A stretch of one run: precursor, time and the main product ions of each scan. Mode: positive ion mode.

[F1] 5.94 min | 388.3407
121.102;304|123.114;243|139.106;233|151.142;238|165.075;219|224.177;224|227.137;162|251.154;200|269.247;999|271.256;285|275.064;224|300.013;176|311.905;162|318.143;176|333.206;238|342.233;190|345.979;152|353.194;238|355.274;181|373.215;124|386.316;214|388.344;757

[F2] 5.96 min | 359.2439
105.035;268|109.098;258|163.075;999|164.081;331|189.116;289|196.932;210|199.131;200|215.188;279|217.144;515|219.155;284|220.930;221|227.119;231|229.016;237|231.160;200|249.148;258|281.144;279|293.728;258|298.260;237|332.216;200|341.241;300|357.150;363|359.248;221

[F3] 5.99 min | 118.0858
77.045;124|118.087;999

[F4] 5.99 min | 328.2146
137.106;331|149.060;305|169.199;415|170.194;137|202.132;84|231.232;442|231.260;79|232.246;195|248.259;999|249.258;479|259.812;89|261.105;237|262.920;95|265.771;137|269.214;326|291.168;242|295.191;368|302.681;74|309.169;268|311.192;174|312.751;121|320.110;137

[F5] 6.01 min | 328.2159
84.082;479|85.099;395|95.088;472|157.973;409|169.197;444|169.966;368|170.202;749|175.152;319|231.231;999|232.244;361|248.256;867|261.082;166|271.243;402|274.972;430|277.211;298|291.160;409|291.188;208|292.183;326|295.185;257|309.235;229|311.267;368|314.219;284

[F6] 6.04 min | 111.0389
88.023;999|99.015;534|100.031;583|101.023;236|105.068;42|111.041;347

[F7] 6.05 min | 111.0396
97.035;999|99.009;371

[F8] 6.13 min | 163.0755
102.954;99|105.036;999|106.033;292|116.107;310|125.978;251|163.077;836

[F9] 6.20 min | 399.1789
119.082;267|135.117;262|144.941;294|159.112;166|187.891;235|203.137;235|220.198;171|227.199;299|230.109;299|246.045;315|261.147;272|271.158;326|275.199;256|300.913;176|307.176;182|319.154;246|319.282;294|335.205;272|383.239;155|397.278;182|399.178;999

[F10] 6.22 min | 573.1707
133.086;233|140.069;182|141.092;270|149.075;204|150.059;208|173.116;182|179.073;237|189.100;179|288.924;248|289.177;186|295.130;182|297.248;204|325.869;186|330.146;182|381.102;241|399.258;226|401.756;179|402.246;182|413.269;179|492.282;219|559.367;193|573.174;999

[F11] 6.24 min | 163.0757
77.872;312|105.032;999|106.037;101|131.032;47|144.074;336|163.077;843

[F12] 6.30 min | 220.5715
86.000;512|90.975;307|105.030;478|139.078;546|139.975;290|143.969;521|144.007;230|146.963;444|163.073;487|168.107;393|200.063;512|209.062;273|215.016;999|218.076;478

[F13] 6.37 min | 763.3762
175.097;360|193.126;378|207.092;268|221.054;274|227.119;286|261.176;372|284.206;329|332.923;378|342.266;372|365.142;603|407.109;292|421.236;999|422.247;957|424.195;286|447.320;305|473.248;305|507.375;311|561.391;384|606.285;286|614.319;292|744.482;493|760.453;353

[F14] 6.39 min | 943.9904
160.953;203|163.086;313|200.049;327|223.131;226|251.923;221|261.121;267|289.170;253|317.183;207|319.143;203|321.239;203|374.883;216|403.348;221|443.209;207|531.151;216|531.270;203|537.078;235|634.336;221|703.133;244|708.631;244|921.616;203|923.548;285|943.980;999

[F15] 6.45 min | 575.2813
102.092;166|123.114;132|133.086;172|177.049;135|243.113;148|247.169;138|265.103;163|295.120;212|304.045;138|307.302;169|377.733;178|399.917;163|408.932;172|414.264;138|439.146;148|453.331;148|455.326;169|499.334;141|501.299;181|553.071;145|572.338;163|575.283;999

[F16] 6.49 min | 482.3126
124.022;467|140.069;632|155.115;312|162.100;339|218.061;641|233.192;330|243.073;513|273.145;330|283.265;990|284.266;623|308.198;532|323.144;302|346.871;568|353.205;431|389.938;321|407.815;330|415.069;403|416.870;358|419.190;385|436.231;339|444.315;367|482.309;999

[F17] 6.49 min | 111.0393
88.023;787|97.028;999|99.879;590|100.092;500

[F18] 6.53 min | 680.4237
121.060;191|133.086;519|137.109;213|140.070;202|169.192;195|217.102;191|258.254;180|267.224;191|415.255;198|437.149;231|463.170;188|468.714;260|483.282;184|543.394;216|551.328;216|569.773;270|583.441;299|584.453;220|589.124;188|598.468;188|600.467;999|601.468;469

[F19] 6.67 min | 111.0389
79.017;999|88.023;934|98.957;519|99.857;156|99.915;260|106.033;571

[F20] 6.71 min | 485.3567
89.060;999|109.987;699|140.066;575|175.097;450|177.123;458|195.137;541|210.112;450|229.133;491|243.152;549|335.754;458|343.223;524|353.212;516|392.746;691|416.943;516|465.380;458|468.326;533|470.329;441|476.766;583|476.897;566|477.343;533|478.822;466|479.374;450

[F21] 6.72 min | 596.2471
105.034;220|125.094;214|134.113;152|148.125;162|149.060;303|163.074;999|164.079;210|193.084;231|209.142;203|222.122;152|243.107;158|250.172;183|305.148;158|308.889;203|319.264;214|329.869;172|341.106;262|361.238;220|393.322;231|399.139;200|537.212;196|575.391;179

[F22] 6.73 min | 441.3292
111.073;481|125.116;423|138.126;423|146.099;408|191.180;416|199.122;416|202.163;438|203.086;438|212.134;481|221.134;394|233.223;474|265.165;460|283.174;678|316.224;423|322.251;423|340.214;620|415.288;401|422.404;525|433.311;999|435.297;539|439.342;452|439.357;445

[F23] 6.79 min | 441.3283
80.077;470|89.063;437|99.127;351|140.067;318|170.970;417|175.149;443|199.131;522|235.145;470|281.227;331|326.709;457|340.227;357|340.712;370|342.221;370|372.174;331|383.172;999|385.172;404|407.217;384|422.371;357|433.306;377|433.813;496|439.321;318|441.323;331

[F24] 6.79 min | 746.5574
133.084;242|134.088;254|137.097;260|143.087;414|155.103;260|184.074;260|244.858;248|249.166;272|290.205;266|383.182;260|467.875;260|487.846;260|553.131;325|573.413;301|675.048;420|703.016;242|713.449;343|713.486;272|729.537;266|730.547;473|744.502;260|746.560;999

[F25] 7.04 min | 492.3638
89.058;999|102.062;453|111.120;467|124.080;446|134.083;417|135.001;568|135.098;453|144.117;560|149.160;417|157.102;446|167.022;460|177.111;783|183.222;424|189.165;446|255.234;481|273.241;417|375.283;510|384.734;453|392.758;410|440.389;424|483.851;618|484.348;424

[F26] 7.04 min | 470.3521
80.057;395|85.104;368|89.059;357|90.064;329|99.116;692|133.085;999|146.095;340|155.095;335|265.169;423|362.225;368|362.724;357|370.734;538|370.780;351|371.219;928|371.753;423|373.222;373|373.741;423|387.293;423|441.328;428|455.247;346|461.831;697|462.320;417

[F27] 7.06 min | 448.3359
124.084;519|127.143;434|133.094;999|134.094;493|138.114;447|152.100;368|188.125;394|243.152;453|298.277;618|340.207;565|340.710;440|348.721;408|369.297;552|370.312;644|397.243;427|399.290;473|415.260;638|431.301;408|439.821;999|440.338;473|440.810;388|442.309;447

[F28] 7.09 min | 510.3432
127.112;249|133.100;265|175.134;204|199.058;200|233.177;175|303.203;224|308.153;318|311.252;220|311.294;999|312.299;326|314.367;216|327.202;179|327.253;188|347.223;184|361.234;196|367.286;184|371.251;200|373.138;224|398.262;175|411.280;196|427.198;204|510.348;342

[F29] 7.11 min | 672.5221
103.041;384|115.112;390|129.056;370|147.048;410|171.007;397|173.145;344|173.151;337|173.159;404|231.199;324|231.223;370|233.117;384|293.214;311|347.286;311|459.323;311|471.222;397|519.293;324|655.514;298|656.499;344|663.590;311|669.395;463|670.527;397|672.527;999

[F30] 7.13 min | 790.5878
89.057;126|97.119;147|133.086;268|136.107;94|141.158;140|159.105;102|177.115;98|183.215;122|216.921;104|220.121;102|221.143;124|227.229;116|271.265;171|297.258;94|326.139;94|425.363;102|453.242;100|533.192;118|591.264;106|771.341;106|773.570;144|790.591;999

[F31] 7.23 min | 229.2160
80.949;472|82.941;139|89.063;675|99.118;435|103.075;518|117.099;675|125.096;333|129.974;564|148.093;574|192.839;130|193.159;620|205.185;231|210.199;462|211.096;546|212.931;370|229.219;999

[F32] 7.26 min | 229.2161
101.063;821|130.998;214|143.104;803|149.077;910|151.111;999|192.149;303|193.156;963|213.184;375

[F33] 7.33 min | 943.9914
133.081;484|174.038;546|221.140;351|299.191;562|357.281;390|383.831;375|467.303;390|501.361;375|517.156;343|544.307;406|614.408;375|644.985;460|810.370;398|826.899;343|845.056;351|848.613;343|853.526;382|877.374;367|886.945;343|925.041;406|941.114;445|943.999;999

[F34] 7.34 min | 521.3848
87.058;512|89.059;907|111.080;479|116.084;520|133.085;949|177.114;839|197.102;462|210.124;646|221.136;579|283.168;504|298.971;596|319.211;529|406.242;856|406.280;520|414.758;655|414.811;453|417.239;520|476.315;462|504.871;504|507.501;512|512.874;453|521.382;999

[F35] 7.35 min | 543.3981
117.075;491|123.037;626|199.125;457|275.031;466|285.279;517|286.008;474|295.690;483|303.280;474|309.190;508|311.231;457|313.209;525|428.254;483|430.302;542|436.808;500|437.432;593|464.300;525|523.432;525|534.880;491|536.378;550|540.417;999|540.525;457|543.394;533

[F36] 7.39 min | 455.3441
83.054;266|89.061;492|97.099;326|99.119;271|131.069;336|133.086;592|134.089;321|155.182;296|177.113;457|295.694;367|308.229;321|329.193;341|340.207;999|340.724;286|348.740;346|349.241;291|413.245;356|435.367;291|446.827;793|447.336;447|447.819;341|453.361;336

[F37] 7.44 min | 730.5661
89.059;628|115.110;935|157.127;819|161.089;577|185.059;640|225.083;640|261.153;602|281.201;756|316.217;999|335.241;653|337.253;628|351.239;653|363.182;794|409.346;704|412.392;602|421.407;679|539.407;807|579.934;704|698.480;743|712.525;589|715.559;717|730.568;845

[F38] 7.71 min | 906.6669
89.057;523|112.126;196|113.130;179|117.086;162|127.154;192|133.082;338|177.112;179|211.242;179|221.137;169|243.132;199|265.171;263|272.197;172|313.210;169|364.301;196|420.857;213|426.138;192|475.127;189|479.305;179|542.204;159|688.576;165|755.014;172|906.675;999

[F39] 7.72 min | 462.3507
82.990;397|85.101;410|97.099;365|109.100;468|133.085;679|175.039;429|177.112;519|184.887;378|208.129;378|230.151;371|232.140;500|235.167;365|254.140;423|325.224;403|340.204;391|341.218;416|349.222;410|350.215;410|418.877;384|453.839;999|454.827;384|456.313;371

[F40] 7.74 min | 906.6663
117.090;352|133.084;245|135.137;302|140.069;327|159.107;251|182.081;390|219.163;383|246.928;232|314.213;333|358.331;320|366.231;408|375.349;540|396.894;276|491.273;245|504.304;327|519.252;270|559.076;364|638.865;283|872.641;327|888.610;289|889.647;302|906.676;999

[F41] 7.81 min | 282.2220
80.949;164|107.089;105|175.149;88|177.110;61|195.167;120|210.127;42|211.133;44|215.066;117|224.136;181|239.159;144|247.241;66|261.883;120|282.222;999

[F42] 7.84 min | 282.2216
134.106;232|151.028;88|155.145;281|179.073;359|181.111;265|208.174;221|210.127;248|239.882;171|247.891;270|265.139;204|266.254;248|280.341;105|282.220;999

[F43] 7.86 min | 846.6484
97.101;67|114.998;54|115.079;49|115.112;101|124.084;51|149.092;65|159.099;50|173.153;345|183.209;52|231.204;63|249.203;57|289.231;53|291.161;45|335.256;51|590.375;51|619.979;49|656.471;57|772.324;55|807.982;58|829.607;95|844.571;53|846.652;999

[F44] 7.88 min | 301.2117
119.871;81|201.161;79|203.188;139|221.838;85|240.242;62|257.131;96|258.249;209|267.130;62|277.254;137|278.275;113|280.022;77|283.158;77|301.212;999

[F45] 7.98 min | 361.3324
83.088;361|89.064;999|91.067;418|105.034;786|107.070;800|127.145;383|133.086;390|134.088;475|145.066;510|151.094;942|152.105;326|162.911;305|163.074;900|165.085;369|185.888;369|202.894;383|234.095;361|255.279;652|267.270;305|328.188;397|342.317;517|347.312;354

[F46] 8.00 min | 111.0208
88.002;674|99.919;699|100.014;999|106.020;799|109.017;699

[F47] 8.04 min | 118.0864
86.497;180|118.086;999

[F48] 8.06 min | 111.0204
103.105;999

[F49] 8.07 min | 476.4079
80.097;608|95.084;530|135.121;513|137.139;495|143.103;565|149.132;591|159.121;487|161.137;999|185.116;452|189.166;547|204.153;443|205.168;608|217.195;956|223.177;565|257.227;443|340.221;487|355.222;582|360.283;487|376.351;452|454.844;530|459.354;521|474.309;582

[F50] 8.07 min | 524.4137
123.116;349|133.083;431|145.102;315|197.217;383|202.902;363|271.204;410|284.830;472|289.188;410|315.285;452|328.232;397|381.331;349|393.255;404|405.331;342|414.240;376|479.405;397|480.394;329|481.772;383|489.359;315|500.397;424|505.023;349|507.415;671|524.415;999

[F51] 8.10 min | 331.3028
97.101;428|105.033;526|107.085;508|131.092;518|149.063;642|149.087;696|150.069;384|157.137;330|165.113;999|181.124;419|183.217;366|209.114;660|219.140;401|228.896;339|235.243;392|262.910;375|284.934;330|295.147;410|297.245;366|313.293;749|329.198;375

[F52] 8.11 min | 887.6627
115.114;668|141.097;391|166.921;486|173.121;351|173.153;999|174.153;344|191.167;364|232.203;722|233.174;338|307.249;371|375.018;338|400.896;398|409.218;351|485.321;432|495.924;419|603.527;391|610.502;425|620.098;338|642.126;331|669.019;405|759.834;331|885.691;405

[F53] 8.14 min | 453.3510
81.030;443|96.087;394|101.095;324|115.118;450|117.096;443|118.902;345|131.105;338|159.127;317|173.152;999|174.154;436|182.102;387|185.133;485|198.996;373|201.029;310|217.135;373|231.197;373|233.173;359|251.185;492|261.179;429|266.254;317|297.337;429|347.282;408

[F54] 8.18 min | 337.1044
103.953;306|110.018;129|135.114;120|155.140;244|158.984;115|205.197;178|217.047;360|291.270;129|296.156;209|298.308;186|303.301;209|318.161;138|319.286;218|319.883;89|334.001;142|335.289;155|337.102;999

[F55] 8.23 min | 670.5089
86.105;249|88.977;249|111.119;219|117.084;229|133.086;224|139.151;219|203.132;283|234.126;288|235.155;263|242.847;249|285.189;307|331.224;234|343.212;249|363.259;244|390.281;249|562.622;244|563.358;234|654.485;224|667.535;297|668.476;322|668.522;307|670.515;999

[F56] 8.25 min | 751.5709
115.073;683|117.093;658|141.165;607|147.122;645|173.154;632|184.136;607|276.163;999|299.164;696|327.767;683|363.077;607|371.236;683|401.864;923|407.314;696|421.334;822|440.335;708|443.858;708|537.507;607|590.670;721|659.822;683|704.642;619|743.555;658|751.572;708

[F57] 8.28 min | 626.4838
117.088;503|133.088;471|143.109;363|183.209;363|199.029;380|208.249;380|216.918;380|217.140;371|279.158;363|284.813;371|285.283;479|295.267;371|296.221;429|327.202;471|350.275;462|368.346;396|535.876;438|582.456;487|607.416;396|612.434;363|623.331;776|626.482;999

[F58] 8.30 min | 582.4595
87.043;434|95.098;472|101.059;511|117.092;465|133.084;472|134.086;364|161.079;418|169.192;418|183.212;589|223.155;395|293.200;449|307.260;364|315.277;457|329.316;426|343.319;395|371.232;364|517.338;503|538.438;457|543.436;372|547.234;434|565.468;542|582.465;999

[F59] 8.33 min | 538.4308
82.941;322|133.082;400|141.158;302|161.074;210|175.097;302|205.923;234|228.899;229|271.253;341|283.176;253|284.182;253|343.311;234|358.892;288|383.738;214|398.345;253|470.813;273|493.408;414|494.424;283|512.304;268|513.290;302|523.410;214|529.495;278|538.436;999

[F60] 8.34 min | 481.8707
80.951;283|81.030;237|99.086;253|101.062;226|101.103;256|107.968;237|115.112;482|117.090;892|145.123;230|173.154;693|174.160;230|175.133;425|189.004;249|209.128;253|231.195;999|232.189;226|233.175;589|284.815;234|291.227;241|350.264;230|405.323;234|408.312;467

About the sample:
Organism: Homo sapiens
MS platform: maXis
Run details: treatment: personal products resumed; time: week 8; material: skin swab, Arm; method: C18 positive ESI, maXis Q-TOF; clinical group: healthy
Project: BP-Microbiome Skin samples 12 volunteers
